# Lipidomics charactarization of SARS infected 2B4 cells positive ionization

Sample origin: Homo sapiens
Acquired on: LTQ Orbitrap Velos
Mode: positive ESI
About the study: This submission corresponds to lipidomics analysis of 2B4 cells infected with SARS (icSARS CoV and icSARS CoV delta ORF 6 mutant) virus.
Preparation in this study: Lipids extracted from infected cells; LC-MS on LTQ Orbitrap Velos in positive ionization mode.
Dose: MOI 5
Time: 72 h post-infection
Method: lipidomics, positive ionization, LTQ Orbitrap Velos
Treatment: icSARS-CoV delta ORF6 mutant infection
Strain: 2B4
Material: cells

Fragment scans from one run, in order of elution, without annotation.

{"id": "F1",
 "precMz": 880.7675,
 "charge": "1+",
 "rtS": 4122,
 "ms2": [[240.1872, 55], [535.5984, 29], [550.5945, 21], [571.5678, 22], [577.5286, 65], [578.5088, 41], [579.5336, 150], [580.5359, 142], [581.5369, 110], [595.4885, 91], [599.5063, 534], [603.6393, 34], [605.5775, 43], [606.5628, 69], [607.5966, 55], [621.6003, 22], [623.5033, 999], [624.4376, 34], [625.5016, 278], [821.6551, 58], [863.7607, 119]]}

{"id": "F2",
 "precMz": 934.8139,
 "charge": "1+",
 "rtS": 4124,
 "ms2": [[283.0106, 86], [287.0675, 64], [311.3021, 80], [312.2579, 45], [580.4289, 50], [587.5842, 136], [589.5244, 839], [590.1611, 41], [601.5245, 51], [623.5485, 44], [625.5707, 45], [626.6600, 54], [629.6114, 56], [630.6129, 79], [635.5252, 264], [649.5283, 118], [650.5854, 196], [651.5629, 493], [652.5628, 232], [653.4903, 91], [654.6232, 61], [673.5187, 42], [674.5851, 278], [675.5418, 221], [677.5994, 46], [837.8303, 44], [916.8612, 109], [917.7650, 999]]}

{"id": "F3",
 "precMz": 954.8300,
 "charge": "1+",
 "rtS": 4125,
 "ms2": [[313.2160, 32], [314.2624, 28], [605.5922, 62], [606.5688, 217], [607.5472, 181], [626.5151, 25], [627.6370, 41], [632.6565, 28], [633.6464, 27], [651.6436, 29], [652.5401, 145], [653.5536, 178], [654.5553, 134], [655.5730, 189], [680.5781, 29], [681.5931, 48], [919.8986, 46], [936.8718, 22], [937.8086, 999], [938.4631, 34]]}

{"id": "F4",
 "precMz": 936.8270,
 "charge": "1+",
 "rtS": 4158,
 "ms2": [[283.0213, 71], [339.3268, 25], [589.6541, 274], [590.4944, 26], [591.5460, 41], [606.6239, 43], [629.6652, 33], [630.5798, 27], [637.5819, 121], [649.6754, 24], [651.4941, 129], [652.5823, 58], [653.6491, 109], [654.5906, 71], [655.6858, 30], [665.6750, 24], [670.7543, 25], [675.6179, 42], [676.5321, 176], [677.5491, 73], [680.6630, 22], [698.5712, 22], [901.2468, 20], [901.8840, 44], [918.9707, 143], [919.8883, 999]]}

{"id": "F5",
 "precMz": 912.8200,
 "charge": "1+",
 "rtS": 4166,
 "ms2": [[282.9612, 111], [289.1894, 55], [341.2932, 42], [553.5292, 69], [554.5079, 51], [556.5399, 46], [563.6510, 55], [564.5629, 100], [565.6348, 72], [572.6216, 66], [585.5793, 75], [605.6083, 40], [606.5638, 86], [610.6574, 37], [627.5695, 472], [628.5350, 999], [629.5988, 127], [630.5950, 277], [631.5385, 142], [650.5845, 57], [651.5833, 96], [652.5984, 312], [655.6027, 46], [656.6155, 162], [786.8740, 49], [800.8029, 38], [894.8452, 624], [895.8825, 671]]}

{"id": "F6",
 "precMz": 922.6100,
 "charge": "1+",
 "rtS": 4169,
 "ms2": [[339.9892, 88], [340.8703, 24], [529.6296, 158], [530.6080, 740], [547.5784, 265], [548.6187, 999], [577.5988, 234], [590.6315, 23], [612.6509, 22], [618.6683, 22], [623.5798, 45], [625.6079, 93], [626.5758, 143], [639.6478, 139], [640.5920, 239], [649.5107, 31], [654.7065, 21], [904.6289, 37], [905.6572, 264]]}

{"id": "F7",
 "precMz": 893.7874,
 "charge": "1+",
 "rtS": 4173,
 "ms2": [[295.1738, 25], [313.1958, 135], [369.2302, 42], [371.2672, 25], [563.5433, 999], [564.6095, 23], [577.5355, 29], [578.5214, 33], [579.5507, 54], [580.5579, 36], [592.5604, 52], [593.5466, 95], [594.5552, 81], [605.5720, 25], [606.5259, 21], [611.5499, 480], [619.5609, 38], [620.5760, 35], [625.5250, 23], [637.5403, 55], [651.5344, 258], [653.5503, 174], [875.8125, 76], [876.7870, 48]]}

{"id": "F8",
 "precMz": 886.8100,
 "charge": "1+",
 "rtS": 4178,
 "ms2": [[282.9775, 51], [537.5646, 115], [538.5367, 257], [539.5494, 213], [564.6653, 25], [565.6664, 36], [580.5947, 29], [587.6501, 21], [602.5257, 30], [604.5819, 22], [612.6041, 78], [613.5476, 100], [626.6212, 48], [627.5494, 72], [628.6053, 22], [629.6829, 47], [630.6946, 22], [868.9128, 91], [869.8224, 999], [870.4676, 37], [886.8030, 31]]}

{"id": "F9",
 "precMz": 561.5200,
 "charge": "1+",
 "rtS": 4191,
 "ms2": [[121.0338, 133], [123.1199, 107], [135.0351, 176], [137.1186, 69], [149.0999, 148], [151.1105, 67], [163.1013, 116], [165.1686, 71], [177.1308, 109], [179.1824, 28], [191.1333, 89], [193.2194, 43], [205.1728, 114], [207.2626, 65], [209.2280, 25], [219.2125, 86], [233.2621, 51], [237.1681, 112], [247.2942, 45], [261.2380, 41], [279.2234, 115], [281.2910, 24], [289.2379, 495], [295.3097, 125], [305.2983, 35], [307.2724, 999], [525.5609, 30], [543.5031, 197]]}

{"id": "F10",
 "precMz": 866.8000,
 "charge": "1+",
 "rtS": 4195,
 "ms2": [[537.5891, 24], [538.5611, 23], [551.5153, 85], [552.5283, 217], [553.5339, 210], [563.5527, 58], [564.5416, 256], [565.5491, 462], [566.5597, 618], [567.5298, 613], [568.1332, 37], [577.5395, 154], [578.5428, 524], [579.5443, 734], [580.5394, 167], [581.5588, 145], [591.5632, 190], [592.5497, 755], [593.5696, 999], [606.5729, 74], [607.5687, 98], [621.6696, 20], [849.8923, 250], [866.8124, 278]]}

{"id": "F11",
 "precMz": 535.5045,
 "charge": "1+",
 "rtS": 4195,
 "ms2": [[121.1075, 154], [123.1120, 152], [135.0333, 216], [137.1264, 98], [141.0897, 92], [149.0658, 186], [151.0835, 89], [155.0573, 136], [163.0910, 135], [169.1827, 71], [177.1589, 92], [205.2059, 97], [219.1644, 155], [225.2195, 145], [237.1539, 155], [253.1612, 86], [263.3299, 159], [269.2556, 97], [279.2668, 79], [281.1248, 582], [289.2223, 597], [295.2343, 101], [307.2546, 999], [503.0624, 297], [517.3891, 96], [518.1889, 80], [519.1412, 731], [527.0471, 143]]}

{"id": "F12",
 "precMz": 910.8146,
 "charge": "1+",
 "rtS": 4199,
 "ms2": [[240.1976, 7], [282.9579, 106], [283.9653, 10], [287.0467, 9], [563.5607, 31], [572.4492, 11], [578.5247, 17], [599.5095, 81], [600.5298, 121], [601.3961, 8], [606.6367, 20], [611.5909, 11], [625.5735, 35], [626.5552, 54], [627.5370, 117], [628.5494, 232], [629.5153, 24], [649.5471, 43], [650.5178, 320], [651.5778, 58], [652.5459, 11], [653.5582, 90], [654.5789, 106], [667.6354, 8], [668.5753, 10], [892.4234, 7], [893.7534, 84], [910.8055, 999]]}

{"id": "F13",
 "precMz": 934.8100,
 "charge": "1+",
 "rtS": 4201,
 "ms2": [[601.6144, 57], [602.5742, 120], [603.5853, 88], [604.5808, 134], [605.5670, 189], [606.5612, 192], [607.6359, 156], [625.5541, 527], [628.5989, 37], [631.5625, 87], [632.7756, 155], [633.6633, 293], [634.6164, 450], [635.5778, 244], [649.5524, 603], [650.5182, 279], [651.5957, 148], [652.6052, 135], [653.5877, 999], [654.5312, 48], [661.6663, 27], [673.5970, 31], [674.6031, 85], [675.5596, 39], [677.5928, 95], [678.6166, 185], [916.8154, 60], [917.8498, 349]]}

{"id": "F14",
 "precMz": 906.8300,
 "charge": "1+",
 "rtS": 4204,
 "ms2": [[550.6098, 22], [577.5515, 173], [578.5672, 534], [579.5672, 512], [603.5957, 68], [604.5917, 263], [605.6063, 548], [606.5876, 884], [607.5758, 999], [608.2582, 41], [631.6074, 82], [632.6144, 329], [633.6056, 444], [871.8799, 27], [889.8402, 530]]}

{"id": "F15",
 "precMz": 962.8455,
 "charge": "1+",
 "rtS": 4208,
 "ms2": [[311.2938, 18], [577.4970, 30], [615.6110, 19], [617.6101, 453], [623.5330, 36], [624.4982, 19], [625.6213, 30], [626.4942, 104], [629.5413, 30], [651.5795, 72], [652.6818, 72], [654.6448, 44], [657.6210, 16], [658.8112, 22], [662.6642, 20], [663.5734, 47], [676.3818, 24], [677.5921, 50], [678.5457, 36], [679.8030, 121], [680.7357, 166], [681.6595, 39], [689.7169, 34], [906.8190, 32], [927.8977, 21], [945.8566, 414], [946.6808, 26], [962.8358, 999]]}

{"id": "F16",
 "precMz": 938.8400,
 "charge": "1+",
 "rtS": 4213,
 "ms2": [[283.0355, 71], [313.2743, 91], [314.2907, 53], [369.2793, 36], [370.3656, 26], [589.5857, 35], [591.5771, 87], [592.6057, 196], [593.5494, 127], [607.6710, 54], [608.6821, 199], [611.5663, 29], [626.6255, 62], [627.5418, 133], [628.5727, 76], [639.5643, 58], [652.6439, 28], [653.5569, 141], [654.6182, 336], [655.6295, 178], [656.5900, 169], [657.6197, 64], [678.5773, 82], [679.6962, 49], [681.6484, 31], [920.8461, 173], [921.8349, 538], [938.8292, 999]]}

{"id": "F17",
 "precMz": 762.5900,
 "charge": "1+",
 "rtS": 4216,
 "ms2": [[184.0078, 999], [184.9883, 255], [186.0220, 85], [378.2977, 41], [577.5453, 131], [621.6196, 28]]}

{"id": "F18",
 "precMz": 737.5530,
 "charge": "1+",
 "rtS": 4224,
 "ms2": [[184.0241, 316], [185.0670, 202], [186.0517, 108], [245.2209, 101], [262.2423, 75], [263.2762, 999], [301.2699, 144], [303.2587, 92], [377.3829, 90], [451.5142, 81], [455.4039, 124], [475.2947, 96], [476.5672, 98], [481.4019, 167], [583.6046, 154], [591.6096, 172], [601.5960, 187], [612.3723, 89], [613.7576, 124], [625.5942, 91], [639.6307, 74], [663.5173, 563], [664.5078, 268], [677.5906, 82], [679.4890, 226], [695.5873, 79], [719.5903, 494], [720.5055, 164]]}

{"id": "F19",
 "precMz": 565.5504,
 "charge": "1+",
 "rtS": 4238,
 "ms2": [[113.0883, 89], [123.1454, 134], [127.1059, 194], [137.1220, 99], [141.0453, 223], [151.1260, 70], [155.0617, 229], [165.1373, 59], [169.1544, 328], [183.2026, 250], [197.2220, 131], [211.2545, 53], [225.2365, 398], [235.2354, 109], [239.1516, 488], [253.1516, 667], [257.3255, 47], [263.2352, 186], [267.2855, 144], [281.2135, 869], [291.2732, 290], [297.2339, 348], [309.2562, 999], [325.3766, 327], [327.2727, 62], [341.3230, 70], [547.4111, 210], [548.3394, 130]]}

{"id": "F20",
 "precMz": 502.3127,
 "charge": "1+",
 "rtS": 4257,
 "ms2": [[361.3032, 458], [415.2015, 398], [446.1107, 29], [466.1591, 39], [467.6606, 25], [483.3375, 24], [484.4788, 161], [485.3741, 999], [486.3681, 39]]}

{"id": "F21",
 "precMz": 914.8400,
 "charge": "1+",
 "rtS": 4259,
 "ms2": [[283.0708, 126], [289.1177, 50], [351.3478, 98], [565.6552, 169], [566.5876, 138], [567.7090, 95], [587.6152, 221], [601.7520, 64], [603.5604, 48], [607.5901, 104], [608.7465, 100], [611.5103, 60], [613.5765, 63], [629.6529, 118], [630.6064, 349], [631.5468, 187], [632.6157, 110], [633.6119, 75], [637.6544, 47], [641.6420, 83], [653.8013, 45], [654.6375, 307], [657.5074, 49], [658.8412, 50], [659.6627, 251], [896.8312, 314], [897.8837, 838], [914.8422, 999]]}

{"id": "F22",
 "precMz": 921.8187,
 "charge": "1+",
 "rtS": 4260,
 "ms2": [[295.2075, 29], [313.2181, 133], [369.2621, 44], [371.3046, 27], [577.5139, 29], [591.5865, 999], [592.7020, 24], [593.6203, 32], [605.6539, 29], [607.6730, 25], [608.6458, 20], [611.5736, 48], [619.6669, 29], [620.6223, 32], [621.6095, 40], [622.6323, 25], [625.6414, 22], [637.5757, 29], [639.6030, 447], [651.5803, 221], [653.5775, 138], [667.6032, 23], [679.6714, 23], [903.8696, 102], [904.8292, 34]]}

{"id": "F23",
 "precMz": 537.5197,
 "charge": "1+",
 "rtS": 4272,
 "ms2": [[113.1481, 72], [123.1172, 53], [127.0595, 157], [137.1279, 44], [141.1585, 173], [151.1700, 43], [155.1486, 214], [165.1870, 35], [169.1965, 218], [183.1131, 103], [197.2131, 24], [207.2163, 38], [225.2029, 437], [239.2380, 164], [257.2319, 61], [263.2455, 285], [281.2088, 999], [282.2195, 88], [283.0365, 29], [291.3478, 41], [297.2671, 338], [309.3169, 43], [504.0996, 168], [505.1704, 63], [520.0693, 688], [521.1532, 260], [521.8748, 38], [529.1443, 30]]}

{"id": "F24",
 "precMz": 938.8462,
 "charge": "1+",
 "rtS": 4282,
 "ms2": [[283.0091, 8], [571.4962, 8], [572.4617, 12], [578.6837, 7], [591.6569, 15], [599.4996, 42], [600.5175, 78], [605.6785, 7], [606.6011, 13], [625.5168, 7], [626.5925, 13], [627.6155, 44], [628.5450, 100], [629.6379, 10], [633.6815, 9], [634.5169, 22], [653.5707, 58], [654.5933, 96], [655.5737, 58], [656.6569, 174], [657.6663, 19], [659.6418, 6], [678.5984, 19], [681.5765, 35], [682.6206, 71], [920.7156, 8], [921.8483, 26], [938.8444, 999]]}

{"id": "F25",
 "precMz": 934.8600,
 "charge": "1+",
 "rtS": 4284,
 "ms2": [[549.4667, 31], [550.5058, 86], [551.4907, 75], [577.5369, 153], [578.5464, 441], [579.5630, 414], [603.5229, 32], [604.5812, 113], [605.5690, 319], [606.5697, 671], [607.5710, 715], [631.6085, 141], [632.6112, 512], [633.6005, 846], [634.6161, 849], [635.6166, 999], [659.7010, 67], [660.6481, 325], [661.6277, 444], [662.6744, 35], [663.6337, 67], [688.6703, 23], [689.6523, 51], [899.9482, 32], [917.8527, 808]]}

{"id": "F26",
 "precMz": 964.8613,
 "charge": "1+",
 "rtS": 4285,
 "ms2": [[578.6398, 14], [598.6029, 38], [599.5171, 11], [600.5555, 37], [604.5801, 15], [619.5897, 524], [623.5302, 24], [625.5071, 18], [626.5402, 88], [627.5273, 17], [637.6263, 18], [653.5992, 12], [654.5852, 44], [656.6142, 14], [659.6752, 15], [660.6658, 12], [679.5573, 38], [680.7067, 39], [681.6560, 78], [682.6353, 168], [684.8969, 15], [691.7181, 23], [707.6402, 29], [708.7123, 20], [709.8401, 22], [710.8122, 40], [947.8105, 436], [964.8715, 999]]}

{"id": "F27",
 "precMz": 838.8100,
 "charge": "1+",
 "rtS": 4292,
 "ms2": [[184.0815, 44], [537.4752, 160], [538.5343, 184], [539.5353, 173], [551.5290, 313], [552.6180, 22], [563.5544, 118], [564.5283, 399], [565.5384, 999], [566.5759, 58], [567.5200, 65], [578.7119, 58], [579.6505, 140], [592.6082, 21], [593.6370, 62], [653.5769, 526], [654.6575, 37], [658.7599, 104], [676.7621, 49], [723.5507, 21], [779.6280, 91], [780.6500, 35], [820.8375, 47], [821.7923, 207]]}

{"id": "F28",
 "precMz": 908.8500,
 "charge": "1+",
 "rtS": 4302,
 "ms2": [[551.5386, 37], [552.5906, 86], [553.5270, 85], [577.5911, 42], [578.5375, 154], [579.5827, 209], [580.5662, 252], [581.5486, 237], [605.5706, 230], [606.5865, 817], [607.5914, 999], [608.5991, 312], [609.6066, 319], [627.6520, 24], [633.5868, 62], [634.6132, 276], [635.6321, 401], [649.5967, 80], [662.6696, 26], [663.6693, 28], [891.8633, 200], [908.8467, 81]]}

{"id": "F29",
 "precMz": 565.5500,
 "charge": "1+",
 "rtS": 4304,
 "ms2": [[113.1283, 82], [123.0976, 53], [127.0808, 156], [137.0434, 91], [141.1263, 182], [155.0577, 121], [169.1870, 290], [183.1942, 207], [197.1218, 152], [221.2084, 46], [225.2797, 90], [239.2342, 243], [253.1794, 473], [263.3039, 72], [267.2627, 74], [281.2757, 347], [291.2643, 433], [297.3563, 342], [299.3116, 49], [308.2549, 70], [309.2825, 999], [310.3726, 63], [325.2992, 124], [341.2342, 67], [353.4024, 44], [505.4437, 50], [547.4067, 119], [548.4185, 142]]}

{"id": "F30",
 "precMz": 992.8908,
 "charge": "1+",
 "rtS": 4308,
 "ms2": [[630.5728, 24], [635.6527, 24], [645.7233, 269], [646.7125, 21], [647.9069, 32], [651.5336, 20], [664.0938, 36], [693.7079, 138], [709.7587, 28], [721.6156, 30], [907.6060, 46], [974.7428, 81], [975.9731, 999], [976.9915, 44]]}

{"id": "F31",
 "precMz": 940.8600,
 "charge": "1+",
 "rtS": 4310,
 "ms2": [[235.1992, 30], [282.9179, 27], [301.2773, 25], [537.4374, 29], [591.6503, 191], [592.9258, 37], [593.7198, 57], [594.6163, 238], [595.6946, 278], [608.6763, 37], [613.5836, 34], [629.9432, 109], [638.6422, 64], [639.6996, 59], [641.6690, 134], [653.7174, 35], [655.6017, 158], [656.8037, 28], [657.7347, 68], [658.7115, 79], [659.5306, 50], [667.8210, 29], [681.6070, 42], [821.7229, 24], [855.7388, 93], [856.6848, 40], [923.3318, 192], [923.9405, 999]]}

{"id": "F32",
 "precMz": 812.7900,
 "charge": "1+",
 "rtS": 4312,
 "ms2": [[183.9941, 510], [184.9962, 41], [207.9673, 72], [236.0318, 54], [474.4837, 44], [475.3068, 42], [537.6241, 39], [538.5439, 115], [539.4982, 151], [567.6061, 61], [605.6462, 66], [613.6276, 26], [627.5739, 999], [628.6708, 100], [629.6234, 45], [631.6285, 30], [632.7972, 62], [649.6750, 27], [650.7794, 108], [714.8495, 29], [726.7836, 32], [752.6315, 44], [753.6253, 105], [754.6623, 74], [770.5364, 27], [777.9769, 30], [794.8236, 43], [795.7667, 197]]}

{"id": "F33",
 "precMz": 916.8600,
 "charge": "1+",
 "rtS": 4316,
 "ms2": [[229.1127, 159], [283.8638, 90], [286.9594, 179], [478.5419, 123], [575.5823, 216], [578.6748, 103], [603.6307, 504], [617.5156, 999], [618.8843, 159], [631.6945, 310], [632.5193, 286], [633.5029, 492], [634.6016, 449], [643.7297, 134], [660.6680, 108], [661.4514, 98], [673.4682, 104], [733.7948, 93], [780.6513, 140], [785.4653, 113], [787.6710, 98], [799.8367, 132], [838.6223, 88], [857.8884, 172], [870.8022, 138], [881.8065, 168], [898.8084, 595], [899.8531, 354]]}

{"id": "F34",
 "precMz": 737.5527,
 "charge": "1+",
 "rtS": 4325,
 "ms2": [[183.9648, 432], [185.1255, 332], [186.0524, 114], [245.1994, 95], [263.2779, 910], [281.2159, 86], [301.2324, 252], [321.3969, 134], [359.3271, 113], [363.4359, 104], [367.3317, 85], [379.1342, 86], [455.3018, 187], [475.3021, 536], [479.4104, 84], [519.3062, 84], [545.4064, 91], [555.2440, 89], [565.6793, 105], [584.5545, 161], [591.5560, 106], [601.7012, 566], [613.5097, 312], [663.5416, 616], [664.6418, 119], [701.6604, 251], [719.6746, 999], [720.5485, 129]]}

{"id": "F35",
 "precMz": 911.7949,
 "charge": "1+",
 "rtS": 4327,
 "ms2": [[283.0204, 131], [571.4874, 32], [579.6769, 36], [599.6007, 189], [601.6036, 104], [605.6053, 77], [607.6532, 74], [626.6904, 24], [627.5416, 999], [628.6971, 79], [629.5463, 528], [630.5543, 26], [641.5974, 21], [649.5751, 20], [651.5295, 495], [652.6277, 22], [655.5760, 255], [669.7277, 22], [893.7422, 58], [894.7296, 27]]}

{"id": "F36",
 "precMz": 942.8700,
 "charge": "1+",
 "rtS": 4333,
 "ms2": [[317.3520, 35], [572.3411, 39], [593.5516, 131], [594.7040, 80], [595.6295, 123], [605.6901, 51], [613.5792, 112], [615.6480, 313], [631.4572, 38], [636.5922, 52], [643.6259, 99], [655.7499, 103], [656.6195, 33], [658.6926, 70], [659.6646, 252], [660.6296, 63], [661.7015, 136], [669.6414, 36], [686.6192, 64], [687.5563, 241], [712.8541, 43], [815.6771, 54], [848.2642, 57], [882.6697, 77], [907.9883, 73], [925.0154, 176], [925.8493, 999], [926.6793, 40]]}

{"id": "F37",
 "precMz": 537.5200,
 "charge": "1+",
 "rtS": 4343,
 "ms2": [[113.0715, 41], [127.0777, 86], [137.1603, 36], [141.0705, 164], [151.0940, 34], [155.1303, 146], [169.1933, 115], [183.2264, 57], [211.1981, 28], [225.1756, 375], [239.1967, 75], [253.2334, 65], [257.2798, 50], [263.2590, 223], [281.1540, 679], [282.0593, 144], [282.9486, 45], [291.3423, 32], [297.2265, 232], [299.1183, 45], [309.2833, 52], [503.2932, 31], [504.0948, 249], [505.1371, 112], [519.3448, 166], [520.1639, 999], [521.1439, 378], [528.5146, 57]]}

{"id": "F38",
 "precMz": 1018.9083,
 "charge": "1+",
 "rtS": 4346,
 "ms2": [[649.6077, 53], [671.8197, 20], [673.6689, 999], [719.6222, 161], [735.6121, 23], [882.5914, 25], [933.5956, 33], [984.3728, 22], [1001.0215, 34], [1001.8700, 564]]}

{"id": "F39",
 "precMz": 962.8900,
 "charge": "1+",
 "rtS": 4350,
 "ms2": [[549.5511, 20], [550.5192, 34], [551.5043, 45], [577.5231, 303], [578.5188, 834], [579.5137, 699], [604.5907, 56], [605.5445, 165], [606.5781, 272], [607.5786, 252], [633.6180, 71], [634.5967, 91], [635.5825, 136], [659.6345, 47], [660.6267, 173], [661.6230, 434], [662.6225, 876], [663.6196, 999], [664.5886, 25], [687.6190, 107], [688.6390, 538], [689.6359, 738], [690.5394, 35], [691.6237, 45], [717.6754, 37], [927.9370, 25], [944.9264, 21], [945.9006, 760]]}

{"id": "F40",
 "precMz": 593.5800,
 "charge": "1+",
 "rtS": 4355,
 "ms2": [[127.1330, 195], [141.1720, 326], [155.1717, 330], [169.1828, 262], [183.1317, 262], [184.2186, 217], [197.1937, 279], [253.2466, 328], [254.2149, 212], [266.2668, 190], [267.2818, 185], [281.2702, 235], [290.3440, 181], [291.3064, 373], [292.3015, 326], [307.3458, 209], [308.2952, 348], [309.2786, 999], [310.2774, 516], [311.3634, 481], [319.2941, 248], [324.2838, 196], [325.3056, 196], [337.3474, 298], [575.5502, 261], [576.4860, 223], [584.8621, 722], [585.5193, 347]]}

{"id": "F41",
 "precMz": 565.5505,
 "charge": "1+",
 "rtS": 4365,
 "ms2": [[113.0838, 116], [123.1037, 43], [127.0844, 137], [137.1182, 45], [141.1530, 201], [151.1448, 38], [155.2028, 211], [165.1276, 46], [169.0825, 256], [183.1159, 218], [197.1103, 205], [211.1219, 81], [225.1718, 78], [239.1277, 175], [249.3111, 28], [253.1753, 505], [257.1886, 88], [263.2513, 50], [267.2662, 31], [281.1812, 205], [291.2358, 349], [297.2341, 356], [309.2066, 999], [310.2987, 30], [325.3952, 79], [341.3416, 43], [547.4863, 45], [548.3967, 54]]}

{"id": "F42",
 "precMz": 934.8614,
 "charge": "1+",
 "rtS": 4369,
 "ms2": [[523.5331, 35], [549.4802, 90], [551.4916, 509], [577.4971, 200], [579.5458, 204], [605.5342, 107], [607.5500, 77], [633.5834, 391], [635.5942, 265], [661.6255, 999], [689.6503, 122], [917.8043, 154]]}

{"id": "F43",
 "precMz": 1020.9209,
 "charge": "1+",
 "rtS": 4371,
 "ms2": [[391.3677, 36], [651.7026, 95], [663.6926, 161], [673.7037, 457], [674.5543, 43], [675.7063, 43], [693.6984, 35], [721.7145, 298], [935.7151, 25], [1002.8948, 35], [1003.8883, 999], [1004.6829, 39]]}

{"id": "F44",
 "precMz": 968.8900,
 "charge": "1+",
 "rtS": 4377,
 "ms2": [[358.9659, 33], [575.9078, 36], [619.6680, 229], [622.7806, 216], [623.5517, 73], [630.5481, 43], [638.4728, 33], [640.0734, 61], [641.6862, 42], [647.6627, 79], [653.6577, 56], [655.6398, 34], [667.6976, 30], [669.6115, 79], [684.7706, 45], [687.6565, 64], [694.7571, 46], [695.7629, 35], [700.3451, 31], [725.8000, 39], [728.5209, 29], [871.0654, 54], [883.6829, 67], [908.5505, 49], [909.7355, 35], [910.7894, 68], [911.5157, 44], [951.7515, 999]]}

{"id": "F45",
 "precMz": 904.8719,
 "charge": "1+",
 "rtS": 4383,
 "ms2": [[577.5242, 228], [603.5391, 492], [604.5449, 143], [605.5539, 999], [606.9674, 33], [631.6524, 167], [633.4745, 20], [887.7929, 245]]}

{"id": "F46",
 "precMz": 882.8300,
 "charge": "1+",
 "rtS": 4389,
 "ms2": [[552.5280, 50], [553.5431, 53], [579.5850, 288], [580.5734, 934], [581.5741, 999], [607.5944, 60], [608.6018, 281], [609.5869, 321]]}

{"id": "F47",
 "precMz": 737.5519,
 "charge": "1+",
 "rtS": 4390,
 "ms2": [[184.1045, 428], [185.1371, 160], [186.1043, 170], [245.2525, 87], [247.1980, 87], [263.2842, 999], [304.2978, 88], [307.1224, 85], [339.2558, 99], [349.3997, 106], [397.3071, 102], [401.2152, 115], [419.4304, 99], [455.4127, 98], [475.5551, 128], [545.5040, 93], [591.6053, 149], [593.7148, 81], [601.6663, 260], [613.7165, 183], [625.5714, 99], [663.5623, 823], [664.4073, 77], [677.4691, 82], [678.5193, 125], [681.8116, 126], [719.7858, 439], [720.6218, 306]]}

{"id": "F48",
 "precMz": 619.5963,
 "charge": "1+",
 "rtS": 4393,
 "ms2": [[135.0670, 53], [137.0707, 47], [149.0741, 62], [151.1385, 69], [163.1544, 35], [165.1122, 51], [177.1196, 45], [179.1302, 51], [191.1087, 61], [205.1274, 60], [211.2565, 35], [219.1540, 71], [233.2051, 82], [239.2901, 37], [247.1987, 48], [261.3040, 66], [265.2805, 48], [275.2809, 31], [281.3280, 60], [289.2882, 36], [297.2285, 63], [335.2200, 35], [345.3228, 445], [363.3571, 999], [364.3102, 46], [373.3622, 207], [391.3778, 397], [601.5127, 30]]}

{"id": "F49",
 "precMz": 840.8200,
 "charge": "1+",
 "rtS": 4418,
 "ms2": [[184.0833, 239], [236.0458, 212], [390.3266, 55], [538.6674, 67], [539.5550, 137], [551.7145, 65], [552.6431, 60], [553.6027, 92], [563.7293, 69], [566.4366, 999], [567.5766, 941], [568.4799, 59], [581.7135, 74], [595.7410, 71], [627.7051, 61], [655.6879, 755], [656.6052, 131], [660.6938, 84], [677.8242, 125], [725.3932, 90], [756.6696, 72], [780.5378, 150], [781.6669, 284], [782.6925, 166], [798.7068, 56], [822.7809, 239], [823.6904, 371], [840.8122, 553]]}

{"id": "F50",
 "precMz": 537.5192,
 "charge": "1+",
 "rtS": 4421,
 "ms2": [[113.0817, 51], [123.0761, 27], [127.1230, 98], [137.1184, 26], [139.1318, 27], [141.1337, 100], [151.0804, 31], [155.1986, 192], [169.1578, 122], [211.0899, 20], [221.1234, 24], [225.2317, 276], [239.2726, 91], [240.2036, 23], [253.1953, 27], [263.3081, 155], [269.2010, 25], [281.2116, 764], [282.0600, 165], [297.2432, 136], [299.2288, 73], [481.2319, 31], [504.1396, 188], [505.0890, 163], [518.8533, 52], [520.0358, 999], [521.2343, 256]]}

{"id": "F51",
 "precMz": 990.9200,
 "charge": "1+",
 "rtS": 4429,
 "ms2": [[577.5315, 43], [578.5768, 71], [579.5626, 66], [603.6178, 132], [604.5497, 414], [605.5737, 402], [606.5793, 166], [607.5618, 118], [632.6584, 32], [633.6357, 28], [634.7449, 24], [660.7016, 21], [661.7576, 30], [662.6661, 44], [663.7358, 56], [687.7427, 27], [688.6721, 150], [689.6829, 346], [690.6954, 818], [691.6898, 999], [716.7805, 57], [717.7610, 77], [719.8179, 23], [973.8641, 361]]}
